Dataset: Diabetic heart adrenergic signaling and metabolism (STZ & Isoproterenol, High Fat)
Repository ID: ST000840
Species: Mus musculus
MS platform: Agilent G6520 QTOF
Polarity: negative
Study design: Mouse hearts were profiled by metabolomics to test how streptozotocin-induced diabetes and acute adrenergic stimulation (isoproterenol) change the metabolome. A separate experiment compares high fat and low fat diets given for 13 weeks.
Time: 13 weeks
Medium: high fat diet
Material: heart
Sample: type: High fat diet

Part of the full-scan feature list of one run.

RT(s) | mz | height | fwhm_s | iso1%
635 | 192.996 | 5.2e3 | 22 | -
640 | 89.018 | 7.4e3 | 20 | -
641 | 108.983 | 7.9e3 | 22 | -
641 | 171.016 | 7.4e3 | 22 | -
642 | 114.016 | 2.3e4 | 23 | -
642 | 129.008 | 5.1e3 | 24 | -
643 | 201.026 | 6.8e4 | 13 | 8
643 | 220.998 | 1.6e4 | 17 | -
644 | 187.031 | 1.2e6 | 23 | 7
644 | 186.034 | 3.1e5 | 21 | -
644 | 115.012 | 9.4e4 | 21 | -
644 | 223.006 | 1.0e4 | 15 | 10
644 | 110.998 | 9.3e3 | 20 | -
644 | 922.582 | 8.9e3 | 18 | 61
644 | 146.973 | 7.8e3 | 18 | -
645 | 1009.989 | 4.5e4 | 17 | 23
645 | 293.018 | 1.0e4 | 12 | 17
645 | 148.974 | 6.7e3 | 21 | -
647 | 181.039 | 6.0e3 | 10 | 13
648 | 189.033 | 1.9e4 | 26 | -
651 | 287.043 | 7.2e3 | 7 | -
652 | 217.039 | 7.3e3 | 7 | -
653 | 965.963 | 5.7e3 | 9 | 24
657 | 316.104 | 1.0e4 | 11 | 16
657 | 122.959 | 6.5e3 | 41 | -
658 | 146.072 | 1.8e4 | 10 | 9
658 | 276.047 | 7.4e3 | 10 | 12
658 | 201.044 | 7.0e3 | 10 | 11
658 | 254.065 | 6.0e3 | 10 | 14
658 | 438.151 | 5.5e3 | 13 | 32
658 | 240.072 | 5.3e3 | 11 | -
659 | 218.090 | 3.0e5 | 10 | 10
659 | 322.061 | 1.6e4 | 11 | 20
659 | 445.179 | 1.3e4 | 8 | 24
659 | 141.007 | 8.2e3 | 103 | 6
659 | 226.076 | 6.2e3 | 9 | -
660 | 452.155 | 5.2e3 | 11 | 33
660 | 88.034 | 5.1e3 | 11 | -
665 | 309.096 | 2.8e4 | 12 | 14
669 | 150.007 | 5.7e3 | 11 | -
670 | 128.026 | 6.3e4 | 10 | 7
676 | 451.070 | 8.0e3 | 43 | -
677 | 469.080 | 1.2e4 | 34 | 24
678 | 763.481 | 8.4e3 | 235 | -
680 | 892.572 | 1.0e4 | 104 | -
681 | 762.477 | 1.7e4 | 240 | -
686 | 789.498 | 6.2e3 | 232 | -
687 | 173.093 | 1.7e4 | 25 | 11
689 | 131.073 | 5.5e3 | 24 | 9
690 | 103.032 | 5.1e3 | 11 | 7
691 | 217.070 | 1.1e4 | 11 | -
709 | 108.012 | 1.0e4 | 14 | 7
710 | 225.086 | 1.7e4 | 19 | 13
710 | 172.996 | 5.5e3 | 12 | -
711 | 151.016 | 1.7e5 | 15 | 7
732 | 135.021 | 7.0e4 | 10 | 5
732 | 279.038 | 5.3e3 | 8 | -
732 | 381.067 | 5.1e3 | 8 | 15
739 | 108.894 | 5.0e3 | 112 | -
742 | 59.009 | 9.2e3 | 115 | -
743 | 245.030 | 2.9e4 | 9 | 8
748 | 145.088 | 3.0e4 | 29 | 10
752 | 286.045 | 8.2e3 | 10 | 16
760 | 225.086 | 8.1e3 | 23 | -
771 | 220.874 | 1.2e4 | 111 | -
774 | 236.848 | 1.5e4 | 93 | 5
777 | 337.061 | 8.6e3 | 9 | 16
796 | 324.077 | 8.8e3 | 10 | -
804 | 154.908 | 5.7e3 | 94 | -
824 | 167.010 | 2.3e4 | 10 | 7
831 | 225.940 | 5.5e3 | 9 | -
833 | 169.975 | 3.8e4 | 10 | 6
833 | 154.002 | 1.5e4 | 10 | 8
833 | 378.920 | 9.7e3 | 6 | 11
833 | 340.963 | 9.1e3 | 8 | 12
833 | 362.945 | 9.0e3 | 8 | -
833 | 324.989 | 6.9e3 | 7 | 12
834 | 303.008 | 4.0e4 | 8 | 11
834 | 114.995 | 2.0e4 | 10 | 5
834 | 287.034 | 1.8e4 | 7 | 10
834 | 71.008 | 5.7e3 | 10 | -
835 | 132.021 | 3.1e5 | 10 | 5
835 | 114.011 | 8.6e3 | 10 | -
835 | 88.033 | 5.8e3 | 9 | -
836 | 392.935 | 9.3e3 | 6 | -
836 | 376.958 | 9.2e3 | 9 | 15
837 | 301.049 | 1.8e4 | 9 | 15
837 | 354.978 | 1.5e4 | 8 | 12
837 | 339.004 | 1.0e4 | 9 | 15
838 | 317.023 | 4.7e4 | 9 | 10
841 | 146.036 | 6.9e5 | 11 | 6
842 | 128.026 | 9.5e4 | 11 | -
842 | 331.038 | 8.8e4 | 9 | 12
842 | 102.048 | 8.3e4 | 11 | 8
842 | 368.992 | 3.3e4 | 10 | 13
842 | 315.064 | 3.2e4 | 9 | 12
842 | 168.017 | 2.8e4 | 14 | 7
842 | 353.019 | 2.1e4 | 10 | 17
843 | 183.990 | 5.8e4 | 15 | -
843 | 406.947 | 1.8e4 | 11 | 15
843 | 390.973 | 1.7e4 | 11 | 13
843 | 129.026 | 6.4e3 | 11 | -
843 | 375.000 | 6.1e3 | 13 | 11
843 | 575.976 | 5.6e3 | 9 | 18
843 | 185.989 | 5.2e3 | 14 | -
846 | 239.954 | 5.6e3 | 16 | 8
847 | 257.920 | 5.2e3 | 15 | -
853 | 236.848 | 7.4e3 | 45 | -
853 | 419.044 | 5.6e3 | 32 | -
858 | 220.874 | 7.2e3 | 69 | -
859 | 138.932 | 5.2e3 | 124 | -
864 | 540.029 | 8.7e3 | 10 | 22
903 | 239.021 | 6.8e3 | 11 | 10
922 | 445.033 | 1.8e4 | 11 | 17
936 | 168.032 | 7.2e3 | 20 | -
938 | 306.061 | 1.0e5 | 26 | 14
938 | 344.015 | 1.1e4 | 30 | 19
939 | 328.042 | 7.3e3 | 29 | -
939 | 272.074 | 5.4e3 | 27 | -
975 | 140.002 | 1.2e4 | 13 | 9
1092 | 425.061 | 9.2e3 | 13 | 22
1100 | 318.061 | 1.9e4 | 22 | -
1105 | 286.897 | 6.4e3 | 102 | -
1109 | 232.911 | 1.9e4 | 112 | -
1112 | 224.011 | 4.4e4 | 9 | 8
1112 | 123.999 | 1.5e4 | 9 | 5
1122 | 613.115 | 8.2e3 | 9 | 25
1124 | 174.030 | 5.8e4 | 9 | 13
1124 | 130.042 | 1.2e4 | 9 | 9
1124 | 154.936 | 6.0e3 | 224 | 13
1127 | 606.049 | 3.6e4 | 9 | 20
1127 | 628.030 | 5.4e3 | 8 | -
1131 | 399.081 | 4.3e4 | 9 | 17
1131 | 147.020 | 2.2e4 | 7 | -
1131 | 129.011 | 7.3e3 | 7 | -
1138 | 133.005 | 2.1e5 | 14 | 5
1138 | 275.007 | 7.3e4 | 8 | 11
1138 | 135.020 | 1.6e4 | 11 | 7
1138 | 279.020 | 9.5e3 | 9 | -
1138 | 308.976 | 6.7e3 | 9 | 19
1139 | 114.995 | 7.3e4 | 14 | 5
1139 | 274.011 | 1.9e4 | 9 | -
1139 | 71.008 | 1.6e4 | 14 | 5
1140 | 236.975 | 1.2e4 | 22 | -
1140 | 119.021 | 7.1e3 | 13 | -
1149 | 582.037 | 6.7e3 | 9 | 22
1150 | 560.056 | 5.7e4 | 10 | 19
1150 | 314.950 | 8.3e3 | 23 | 18
1153 | 228.999 | 1.1e5 | 16 | 6
1153 | 459.011 | 3.9e4 | 8 | 13
1153 | 138.970 | 1.8e4 | 16 | -
1153 | 384.948 | 1.2e4 | 11 | 18
1153 | 270.953 | 1.0e4 | 10 | 13
1153 | 243.014 | 7.9e3 | 11 | -
1154 | 96.962 | 2.7e4 | 18 | -
1154 | 306.974 | 8.7e3 | 10 | 13
1156 | 170.995 | 7.0e4 | 9 | 5
1156 | 401.007 | 2.9e4 | 8 | 10
1157 | 343.003 | 1.2e4 | 7 | -
1157 | 326.945 | 9.2e3 | 8 | 15
1158 | 265.028 | 1.3e4 | 9 | -
1159 | 784.119 | 4.8e4 | 11 | 33
1159 | 431.016 | 1.8e4 | 8 | 12
1160 | 289.018 | 1.1e4 | 10 | 13
1161 | 489.020 | 2.9e4 | 10 | 14
1162 | 357.071 | 3.7e4 | 24 | 14
1162 | 210.989 | 6.6e3 | 9 | -
1163 | 259.008 | 2.4e5 | 13 | 7
1163 | 519.029 | 4.3e4 | 9 | 13
1163 | 541.010 | 8.6e3 | 10 | 14
1163 | 336.983 | 6.5e3 | 12 | 19
1163 | 316.964 | 5.9e3 | 16 | 11
1165 | 198.989 | 8.3e3 | 12 | -
1165 | 414.958 | 5.5e3 | 12 | 24
1166 | 382.082 | 4.1e4 | 9 | 20
1168 | 356.973 | 9.7e3 | 9 | 12
1171 | 309.085 | 1.4e4 | 10 | 15
1172 | 324.929 | 5.0e3 | 20 | 20
1176 | 323.012 | 5.8e4 | 10 | 11
1176 | 322.028 | 1.0e4 | 9 | -
1176 | 304.046 | 6.8e3 | 11 | -
1180 | 611.119 | 1.7e5 | 12 | 26
1180 | 633.100 | 1.9e4 | 12 | 30
1180 | 305.052 | 1.4e4 | 13 | 25
1181 | 306.060 | 1.3e4 | 24 | 15
1181 | 649.072 | 9.1e3 | 12 | 31
1187 | 286.897 | 6.1e3 | 12 | -
1188 | 232.911 | 1.8e4 | 15 | -
1191 | 172.947 | 8.3e3 | 40 | -
1199 | 368.020 | 2.0e4 | 11 | -
1199 | 403.995 | 9.0e3 | 12 | 16
1199 | 134.038 | 8.8e3 | 12 | 11
1200 | 361.057 | 2.2e4 | 13 | -
1200 | 501.988 | 1.8e4 | 10 | 23
1200 | 715.072 | 1.2e4 | 11 | 28
1200 | 383.992 | 8.9e3 | 13 | -
1201 | 346.039 | 5.8e5 | 13 | 12
1201 | 693.091 | 7.8e4 | 10 | 26
1201 | 424.013 | 1.9e4 | 11 | 20
1201 | 708.109 | 6.3e3 | 10 | 18
1201 | 731.045 | 5.4e3 | 10 | 33
1202 | 516.031 | 5.6e3 | 10 | -
1203 | 558.040 | 1.5e4 | 65 | 21
1204 | 444.012 | 4.8e4 | 7 | 14
1204 | 465.993 | 1.3e4 | 7 | -
1204 | 503.977 | 8.6e3 | 6 | -
1204 | 481.966 | 5.1e3 | 7 | 17
1205 | 563.963 | 6.2e3 | 7 | 17
1207 | 112.929 | 2.9e4 | 8 | 3
1212 | 174.936 | 1.2e4 | 52 | -
1213 | 216.915 | 1.5e4 | 31 | -
1213 | 334.862 | 6.1e3 | 27 | -
1214 | 176.925 | 1.0e4 | 29 | -
1215 | 236.889 | 1.5e4 | 39 | -
1216 | 254.899 | 9.1e3 | 37 | -
1217 | 198.906 | 8.9e3 | 31 | -
1220 | 314.876 | 8.3e3 | 16 | -
1226 | 296.856 | 7.0e3 | 39 | -
1241 | 252.909 | 5.5e3 | 35 | -
1245 | 234.900 | 1.5e4 | 36 | -
1246 | 312.875 | 9.9e3 | 25 | 18
1246 | 294.866 | 6.5e3 | 27 | -
1256 | 306.060 | 7.1e3 | 36 | 15
1270 | 208.922 | 5.0e3 | 22 | -
1272 | 232.911 | 2.2e4 | 23 | -
1273 | 286.896 | 7.1e3 | 23 | -
1276 | 509.070 | 9.4e3 | 8 | 19
1278 | 272.868 | 1.3e4 | 8 | 22
1279 | 362.033 | 5.4e4 | 11 | 14
1279 | 194.894 | 2.2e4 | 9 | -
1279 | 134.885 | 6.4e3 | 8 | -
1279 | 176.885 | 5.5e3 | 10 | -
1281 | 710.069 | 1.1e4 | 12 | 29
1286 | 444.992 | 6.2e3 | 29 | -
1286 | 718.042 | 5.7e3 | 29 | -
1286 | 370.007 | 5.6e3 | 35 | -
1287 | 733.013 | 7.2e3 | 28 | -
1288 | 348.026 | 8.6e4 | 32 | -
1289 | 369.004 | 4.1e4 | 35 | -
1289 | 406.984 | 1.4e4 | 30 | 20
1289 | 1043.096 | 9.9e3 | 24 | -
1290 | 384.976 | 1.5e4 | 34 | 15
1290 | 135.022 | 8.8e3 | 33 | -
1290 | 503.974 | 5.5e3 | 24 | -
1291 | 347.023 | 6.8e5 | 32 | -
1291 | 695.059 | 1.1e5 | 26 | 25
1291 | 1065.076 | 5.9e3 | 23 | -
1292 | 210.989 | 6.6e3 | 31 | -
1293 | 424.997 | 2.7e4 | 25 | -
1293 | 717.040 | 2.2e4 | 29 | -
1294 | 349.027 | 1.6e4 | 32 | 12
1296 | 502.973 | 2.2e4 | 24 | -
1296 | 580.947 | 5.8e3 | 24 | -
1297 | 562.937 | 5.4e3 | 23 | -
1297 | 426.000 | 5.0e3 | 26 | -
1301 | 404.979 | 6.5e3 | 36 | -
1305 | 446.946 | 2.4e4 | 10 | 25
1306 | 134.885 | 1.6e4 | 10 | -
1306 | 116.921 | 7.9e3 | 12 | -
1306 | 136.883 | 5.9e3 | 10 | -
1307 | 194.894 | 5.0e4 | 12 | -
1307 | 272.869 | 2.7e4 | 12 | -
1307 | 176.884 | 1.2e4 | 12 | -
1307 | 195.894 | 9.2e3 | 12 | -
1307 | 273.868 | 6.7e3 | 12 | -
1307 | 350.844 | 5.6e3 | 13 | 32
1315 | 289.053 | 6.3e4 | 8 | 12
1315 | 405.054 | 7.1e3 | 8 | 16
1316 | 271.043 | 5.3e4 | 8 | 12
1316 | 155.036 | 5.1e3 | 8 | -
1317 | 336.002 | 6.5e3 | 10 | -
1317 | 588.120 | 6.4e3 | 6 | 28
1318 | 662.131 | 1.9e4 | 9 | 29
1318 | 358.019 | 1.5e4 | 8 | 16
1318 | 597.122 | 9.8e3 | 7 | 25
1318 | 330.559 | 7.2e3 | 9 | 29
1318 | 435.994 | 6.6e3 | 9 | 25
1319 | 298.055 | 2.2e5 | 8 | 10
1319 | 320.035 | 8.6e3 | 7 | 15
1329 | 286.897 | 6.2e3 | 17 | 18
1333 | 205.023 | 5.4e3 | 9 | 12
1337 | 116.017 | 1.2e4 | 10 | -
1338 | 191.008 | 5.6e4 | 11 | 8
1338 | 372.953 | 1.6e4 | 12 | 22
1338 | 294.978 | 1.3e4 | 10 | 12
1338 | 300.998 | 1.2e4 | 10 | 9
1339 | 197.028 | 4.9e4 | 11 | -
1339 | 378.973 | 1.4e4 | 12 | 15
1339 | 111.001 | 1.3e4 | 10 | 6
1433 | 447.983 | 1.0e4 | 12 | 15
1434 | 426.002 | 8.4e4 | 12 | 13
1444 | 338.971 | 2.0e4 | 12 | 8
1472 | 260.499 | 7.1e3 | 16 | 27
1473 | 462.046 | 9.8e4 | 12 | 17
1473 | 230.517 | 3.2e4 | 14 | 19
1473 | 484.027 | 1.3e4 | 12 | 19
1473 | 208.522 | 7.3e3 | 11 | -
1473 | 522.009 | 5.1e3 | 12 | 24
1474 | 308.492 | 1.4e4 | 15 | 34
1474 | 134.038 | 5.0e3 | 15 | 14
1476 | 292.876 | 6.2e3 | 129 | -
1539 | 336.881 | 5.8e3 | 256 | -
1541 | 172.947 | 1.5e4 | 321 | -
1541 | 154.937 | 1.1e4 | 327 | -
1566 | 426.002 | 2.6e4 | 12 | 14
1575 | 258.907 | 7.2e3 | 366 | -
1594 | 232.911 | 2.4e4 | 282 | -
1596 | 208.922 | 5.6e3 | 59 | -
1597 | 286.897 | 8.0e3 | 145 | -
1610 | 635.291 | 5.3e3 | 9 | 37
1612 | 211.067 | 3.1e4 | 10 | 17
1612 | 93.027 | 2.4e4 | 10 | 8
1612 | 59.009 | 9.7e3 | 10 | -
1612 | 325.016 | 8.7e3 | 14 | 23
1612 | 289.041 | 7.0e3 | 14 | 24
1612 | 589.247 | 6.2e3 | 10 | 36
1613 | 565.247 | 2.0e4 | 13 | 32
1613 | 271.085 | 1.0e4 | 9 | 20
1616 | 591.263 | 2.0e4 | 18 | 33
1621 | 637.302 | 2.8e4 | 10 | 34
1621 | 248.959 | 5.1e3 | 36 | -
1623 | 285.083 | 1.4e4 | 12 | 23
1624 | 567.262 | 1.2e4 | 11 | 34
1628 | 593.277 | 3.8e4 | 11 | 31
1628 | 617.277 | 1.2e4 | 12 | 38
1630 | 643.291 | 1.4e4 | 11 | 36
1633 | 265.133 | 9.9e3 | 9 | 13
1634 | 619.292 | 9.2e4 | 13 | 33
1634 | 519.087 | 1.4e4 | 21 | 37
1637 | 465.106 | 9.9e3 | 15 | 41
1639 | 421.206 | 1.3e4 | 9 | 26
1640 | 279.217 | 1.6e4 | 16 | 22
1643 | 325.167 | 5.4e3 | 8 | 19
1646 | 441.111 | 7.4e4 | 15 | 31
1646 | 405.136 | 6.0e4 | 15 | 31
1646 | 255.218 | 2.6e4 | 12 | 18
1647 | 281.233 | 1.9e4 | 24 | 24
1649 | 595.292 | 1.7e4 | 14 | -
1652 | 596.295 | 6.5e3 | 14 | 31
1652 | 557.432 | 6.3e3 | 41 | -
1654 | 621.308 | 1.7e5 | 14 | 32
1665 | 283.249 | 1.4e4 | 16 | 24
1669 | 515.128 | 6.2e3 | 16 | 42
1670 | 909.514 | 2.9e4 | 41 | 56
1677 | 923.470 | 1.7e4 | 28 | 50
1677 | 559.448 | 8.3e3 | 55 | -
1689 | 894.554 | 8.8e3 | 203 | 56
1706 | 635.183 | 4.2e4 | 26 | 48
1706 | 599.207 | 1.6e4 | 18 | 48
1716 | 885.517 | 3.4e5 | 96 | 52
1716 | 912.533 | 5.7e3 | 96 | -
1720 | 911.528 | 9.5e3 | 107 | -
1730 | 888.525 | 1.2e4 | 96 | -
1738 | 762.478 | 2.7e4 | 148 | 50
1758 | 788.492 | 2.2e4 | 164 | -
1762 | 789.496 | 1.1e4 | 166 | -
1775 | 836.502 | 1.3e4 | 82 | 24
1783 | 834.495 | 7.6e4 | 82 | -
1786 | 835.498 | 4.2e4 | 81 | -
1790 | 829.251 | 5.6e3 | 54 | 67
1792 | 793.276 | 5.6e3 | 42 | 64
1868 | 862.518 | 1.1e4 | 133 | 34
1871 | 861.515 | 2.1e4 | 137 | -
1877 | 775.515 | 6.1e3 | 124 | -
1885 | 738.476 | 1.1e4 | 97 | 49
1885 | 794.520 | 1.0e4 | 186 | -
1897 | 746.482 | 6.5e4 | 98 | 49
1908 | 764.492 | 2.4e4 | 92 | 49
1914 | 795.523 | 5.1e3 | 185 | -
1924 | 818.555 | 7.8e3 | 175 | -
1931 | 772.497 | 3.1e4 | 80 | 52
1934 | 714.478 | 1.1e4 | 55 | -
1948 | 869.573 | 7.1e3 | 178 | -
1950 | 740.492 | 1.3e4 | 52 | 50
1951 | 871.555 | 1.2e4 | 189 | -
1952 | 811.499 | 5.6e3 | 103 | -
1958 | 870.553 | 2.2e4 | 191 | -
1966 | 810.497 | 1.1e4 | 111 | -
1969 | 722.482 | 1.9e4 | 51 | 54
1969 | 868.570 | 1.3e4 | 183 | -
1974 | 887.530 | 1.5e4 | 78 | 53
1981 | 749.497 | 1.4e4 | 64 | -
1984 | 748.497 | 2.5e4 | 57 | -
1989 | 750.501 | 5.7e3 | 83 | -
2008 | 848.553 | 5.7e3 | 86 | -
2012 | 844.561 | 2.5e4 | 101 | 54
2013 | 726.488 | 6.0e3 | 70 | -
2015 | 820.534 | 2.2e4 | 215 | -
2015 | 725.483 | 8.0e3 | 77 | -
2016 | 846.552 | 3.6e4 | 82 | -
2016 | 822.529 | 9.7e3 | 83 | -
2018 | 821.537 | 1.1e4 | 211 | -
2020 | 847.554 | 1.8e4 | 82 | -
2020 | 784.551 | 6.2e3 | 69 | 51
